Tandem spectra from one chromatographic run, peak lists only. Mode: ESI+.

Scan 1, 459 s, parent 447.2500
391.0759 (999), 431.0728 (273), 289.1052 (153), 141.0168 (103), 307.1146 (102), 429.1836 (88), 391.9258 (37), 148.9362 (31)

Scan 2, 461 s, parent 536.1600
299.0606 (999), 281.0500 (703), 415.0350 (565), 149.0442 (410), 359.0271 (150), 344.9749 (134), 221.0833 (113), 503.1044 (100), 184.0724 (100), 223.0625 (100), 341.0167 (93), 167.0546 (91), 239.0941 (59), 326.9649 (35)

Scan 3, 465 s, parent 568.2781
495.2196 (999), 523.2984 (206), 550.2268 (192), 505.3886 (94), 465.2070 (90), 494.4016 (57), 510.1189 (52), 427.3614 (48), 466.3669 (45), 551.7203 (43), 508.2359 (32)

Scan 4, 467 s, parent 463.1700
407.1004 (999), 275.0068 (460), 351.0380 (421), 463.1631 (253), 147.1160 (64), 239.0466 (33)

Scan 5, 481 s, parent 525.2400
480.2244 (999), 507.2665 (904), 467.1935 (864), 516.6172 (444), 384.2653 (348), 466.2546 (307), 340.2092 (293), 465.1516 (272), 506.3194 (252), 479.2611 (242), 508.3164 (173), 444.4901 (171), 462.2767 (170), 404.1902 (112)

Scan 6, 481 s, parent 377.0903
257.0715 (999), 377.0902 (363), 117.0097 (304), 359.1544 (193), 193.1003 (173), 147.0200 (170), 321.0280 (109), 175.0148 (62), 165.0305 (60), 133.0642 (42), 203.0612 (40), 157.1007 (37)

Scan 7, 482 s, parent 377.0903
257.0525 (999), 320.9735 (248), 359.1696 (208), 257.9075 (52), 147.1594 (48), 347.0504 (43), 247.1766 (35), 332.2316 (33), 341.1726 (31)

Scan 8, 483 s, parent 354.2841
103.0291 (999), 175.0534 (717), 337.2011 (400), 336.2139 (124), 309.1872 (74), 266.9470 (46)

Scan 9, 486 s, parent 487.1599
431.2352 (999), 388.2118 (622), 442.3319 (350), 441.3216 (304), 387.2809 (235), 469.2695 (196), 375.2553 (195), 424.3583 (99), 315.2830 (85), 470.2039 (77), 367.1822 (52), 316.2234 (49), 100.1328 (44), 253.1583 (36)

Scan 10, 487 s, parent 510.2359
433.1522 (999), 465.1782 (765), 387.1919 (725), 331.1295 (429), 377.0901 (202), 409.1163 (174), 369.1813 (92), 184.0723 (33)

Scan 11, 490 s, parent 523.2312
465.1710 (999), 505.3401 (620), 504.2762 (549), 478.2521 (312), 183.9814 (263), 459.4843 (148), 514.7548 (132), 477.5555 (115), 282.2483 (111), 463.0571 (95), 446.9784 (94), 266.9943 (92), 359.0584 (85), 464.2408 (83)

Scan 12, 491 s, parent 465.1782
433.1445 (999), 387.1819 (853), 409.0685 (617), 447.2441 (179), 448.1065 (132), 369.2448 (65), 415.2353 (62), 420.2751 (58), 255.1645 (55), 377.0419 (39), 434.1206 (39), 408.1671 (33)

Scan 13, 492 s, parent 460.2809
415.1636 (999), 405.1385 (307), 443.2694 (186), 397.1181 (183), 442.2178 (159), 379.2599 (73), 387.2346 (54), 402.0307 (46), 400.1176 (39), 135.0894 (37), 227.0913 (34), 398.0487 (34), 355.1720 (33), 239.2214 (31)

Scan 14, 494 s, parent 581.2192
195.0146 (999), 563.2355 (371), 452.2108 (341), 536.1179 (245), 525.1669 (173), 518.3591 (163), 451.1298 (127), 523.3617 (117), 521.3055 (95), 483.4205 (92), 465.8997 (88), 490.1933 (78), 450.2672 (62), 495.9767 (56)

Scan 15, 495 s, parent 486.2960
441.3411 (999), 387.1951 (460), 423.3241 (407), 468.3237 (226), 315.1956 (210), 469.3731 (135), 405.4687 (72), 442.2747 (46), 451.2472 (46), 413.3426 (33), 209.1992 (32), 343.2228 (31), 428.2227 (31)

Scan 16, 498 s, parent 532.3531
375.1707 (999), 431.2331 (766), 487.2953 (295), 532.3532 (50), 319.1083 (48)

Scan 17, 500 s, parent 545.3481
527.2070 (999), 528.3455 (520), 500.3801 (342), 469.1676 (330), 485.2653 (213), 482.5411 (208), 447.4215 (193), 509.4964 (186), 453.3466 (172), 504.0090 (134), 464.3237 (127), 488.2198 (117), 486.9615 (115), 313.3503 (106)

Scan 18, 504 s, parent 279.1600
205.0312 (999), 261.1253 (413), 148.9550 (336), 243.0950 (152), 251.0602 (105), 137.0449 (83), 195.1729 (66), 167.0640 (62), 165.1027 (58), 123.0982 (52), 223.0624 (49), 219.0824 (48), 209.1818 (47), 151.0490 (44)

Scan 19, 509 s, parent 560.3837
542.5262 (999), 515.4940 (514), 497.4544 (364), 543.3923 (314), 355.2140 (188), 524.4799 (138), 487.4153 (132), 504.3644 (131), 481.3856 (104), 516.5171 (102), 184.1488 (89), 517.6647 (77), 439.2678 (77), 266.2167 (74)

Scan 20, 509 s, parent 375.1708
319.1082 (999), 375.1707 (525), 263.0456 (497)

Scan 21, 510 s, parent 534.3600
377.1768 (999), 376.1738 (881), 433.2392 (628), 432.2359 (271), 489.3018 (176), 474.8698 (150), 375.1711 (145), 288.9080 (123), 492.8785 (70), 347.9203 (59), 300.9083 (54), 320.1103 (46), 321.1132 (43), 322.9125 (38)

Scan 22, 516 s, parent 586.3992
487.3097 (999), 568.3631 (429), 569.3805 (324), 526.2457 (275), 523.2910 (271), 431.2481 (200), 541.4225 (169), 505.3250 (147), 528.2822 (128), 586.4052 (112), 486.3372 (83), 543.1442 (55), 527.3041 (49), 295.2560 (44)

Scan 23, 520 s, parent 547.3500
177.0300 (999), 165.0303 (688), 133.0851 (401), 353.1853 (346), 371.1971 (270), 149.0346 (231), 135.0206 (210), 277.0836 (210), 369.1844 (207), 432.2430 (207), 376.1740 (205), 515.2004 (180), 391.7651 (175), 121.0649 (172)

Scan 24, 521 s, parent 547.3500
530.4340 (999), 515.2151 (817), 529.2733 (663), 502.1524 (574), 487.2772 (394), 371.1393 (263), 341.0554 (174), 448.2688 (174), 488.3592 (152), 164.9652 (102), 362.2922 (99), 405.3783 (86), 531.4559 (63), 538.7007 (61)

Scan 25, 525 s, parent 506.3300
433.2393 (999), 377.1772 (708), 489.3015 (499), 376.1743 (445), 432.2351 (265), 375.1714 (79), 431.2358 (62), 216.0210 (31)

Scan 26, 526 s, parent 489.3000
377.1772 (999), 376.1740 (615), 433.2388 (335), 432.2362 (109), 375.1714 (95), 320.1115 (67), 321.1148 (50)

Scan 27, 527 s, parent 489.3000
433.2484 (999), 432.2688 (287), 377.1752 (120), 376.1900 (70)

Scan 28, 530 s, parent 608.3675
591.5336 (999), 590.3432 (826), 563.2291 (521), 510.5587 (462), 423.3642 (303), 507.3381 (263), 599.6230 (172), 267.2056 (167), 552.4478 (150), 548.6452 (136), 467.3422 (128), 502.2993 (128), 268.2300 (123), 549.7025 (120)

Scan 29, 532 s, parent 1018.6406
532.3473 (999), 531.3556 (858), 1000.1826 (336), 878.4828 (264), 983.1375 (233), 688.2639 (213), 734.3575 (196), 1001.2731 (170), 958.5140 (169), 896.3929 (160), 930.4628 (144), 678.5370 (141), 563.2745 (137), 907.0610 (134)

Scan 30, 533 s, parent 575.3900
488.3707 (999), 530.3768 (791), 557.3956 (614), 487.5033 (353), 515.2321 (163), 455.5478 (140), 517.3783 (122), 177.1539 (115), 477.3022 (115), 504.4870 (112), 431.4655 (90), 531.4684 (87), 432.4665 (84), 476.1080 (78)

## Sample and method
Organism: Mus musculus
Instrument: LTQ Orbitrap Velos
Study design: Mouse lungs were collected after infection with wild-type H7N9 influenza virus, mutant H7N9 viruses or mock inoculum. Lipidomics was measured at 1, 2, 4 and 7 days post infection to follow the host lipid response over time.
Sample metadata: method: lipidomics LC-MS/MS positive mode, LTQ Orbitrap Velos; material: lung; time: 1 days
Data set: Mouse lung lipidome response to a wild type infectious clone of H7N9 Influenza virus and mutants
